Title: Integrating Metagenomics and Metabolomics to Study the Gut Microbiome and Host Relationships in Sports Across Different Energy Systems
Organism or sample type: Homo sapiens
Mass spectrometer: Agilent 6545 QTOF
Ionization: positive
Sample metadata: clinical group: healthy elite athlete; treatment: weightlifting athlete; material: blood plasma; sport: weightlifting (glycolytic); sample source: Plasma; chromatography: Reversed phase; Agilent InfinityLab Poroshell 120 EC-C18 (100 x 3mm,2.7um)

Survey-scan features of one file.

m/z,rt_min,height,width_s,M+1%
565.316,11.38,1.9e3,4,-
504.308,11.38,1.9e3,4,-
588.234,11.38,1.6e3,6,-
823.332,11.38,1.5e3,4,-
830.499,11.38,1.5e3,5,-
1085.566,11.38,1.2e3,6,-
498.392,11.40,9.3e3,6,-
459.248,11.40,6.4e3,5,30
580.292,11.40,3.5e3,5,-
564.317,11.40,2.9e3,5,-
663.244,11.40,2.6e3,6,44
277.216,11.40,2.6e3,6,-
786.654,11.40,2.3e3,10,-
552.260,11.40,1.9e3,4,-
805.321,11.40,1.6e3,5,-
593.262,11.40,1.5e3,5,-
863.324,11.40,1.4e3,5,66
475.223,11.40,1.4e3,4,-
862.488,11.40,1.3e3,6,-
519.810,11.40,1.3e3,4,-
608.294,11.40,1.2e3,6,-
528.309,11.42,8.2e3,5,-
585.229,11.42,4.5e3,8,55
634.292,11.42,3.8e3,6,-
780.554,11.42,3.3e3,23,-
616.287,11.42,2.8e3,6,31
606.298,11.42,2.3e3,6,-
222.113,11.42,1.8e3,7,-
601.247,11.42,1.5e3,5,51
578.256,11.42,1.5e3,6,-
421.341,11.42,1.4e3,6,-
820.527,11.42,1.3e3,9,68
437.375,11.43,7.5e3,4,36
459.356,11.43,4.3e3,4,-
327.078,11.43,3.7e3,4,-
506.361,11.43,3.3e3,5,-
806.568,11.43,2.2e3,31,-
67.998,11.43,1.4e3,18,-
643.189,11.43,1.4e3,7,-
279.232,11.43,1.3e3,27,-
585.374,11.43,1.3e3,23,-
568.338,11.45,4.4e3,5,32
605.311,11.45,3.2e3,4,-
363.290,11.45,1.4e3,8,-
106.992,11.45,1.4e3,3,-
424.344,11.46,3.5e3,5,-
592.338,11.48,4.4e3,3,-
149.060,11.48,1.8e3,25,-
107.086,11.48,1.2e3,22,-
209.153,11.51,2.1e3,6,-
179.143,11.51,1.6e3,5,-
165.054,11.51,1.3e3,26,-
283.263,11.53,1.4e3,5,-
256.301,11.53,1.3e3,6,-
119.086,11.55,4.0e3,5,-
344.316,11.55,1.6e3,4,-
75.946,11.56,5.2e3,15,-
211.133,11.56,4.6e3,5,-
116.972,11.56,1.8e3,9,-
346.009,11.56,1.6e3,26,-
155.070,11.56,1.4e3,5,-
122.054,11.56,1.3e3,26,-
476.275,11.58,3.8e3,4,31
191.086,11.58,2.8e3,4,-
393.242,11.58,1.3e3,5,-
338.342,11.60,4.5e3,27,36
74.937,11.61,1.4e3,6,-
249.186,11.63,8.5e3,4,-
949.624,11.63,2.0e3,4,-
580.293,11.65,4.7e3,8,-
841.342,11.65,4.3e3,8,42
552.260,11.65,3.4e3,9,53
597.267,11.65,2.6e3,9,-
539.313,11.65,2.5e3,9,-
1017.130,11.65,2.4e3,5,-
782.960,11.65,1.8e3,5,86
578.256,11.65,1.5e3,11,-
313.275,11.66,9.9e3,12,24
770.464,11.66,9.8e3,5,-
515.313,11.66,9.4e3,5,44
762.979,11.66,7.2e3,5,85
1010.645,11.66,6.8e3,5,114
508.322,11.66,6.2e3,6,41
507.325,11.66,5.6e3,5,70
1091.598,11.66,3.7e3,5,64
550.261,11.66,3.0e3,6,41
314.029,11.66,2.9e3,7,-
267.647,11.66,2.6e3,5,-
567.262,11.66,2.4e3,7,-
352.186,11.66,2.0e3,6,-
795.973,11.66,1.8e3,4,-
237.992,11.66,1.8e3,4,-
148.532,11.66,1.8e3,5,-
1066.691,11.66,1.8e3,4,-
240.100,11.66,1.8e3,4,-
256.003,11.66,1.4e3,4,-
599.440,11.68,7.9e3,5,34
754.990,11.68,5.9e3,6,104
897.692,11.68,5.4e3,4,-
1014.155,11.68,4.6e3,5,45
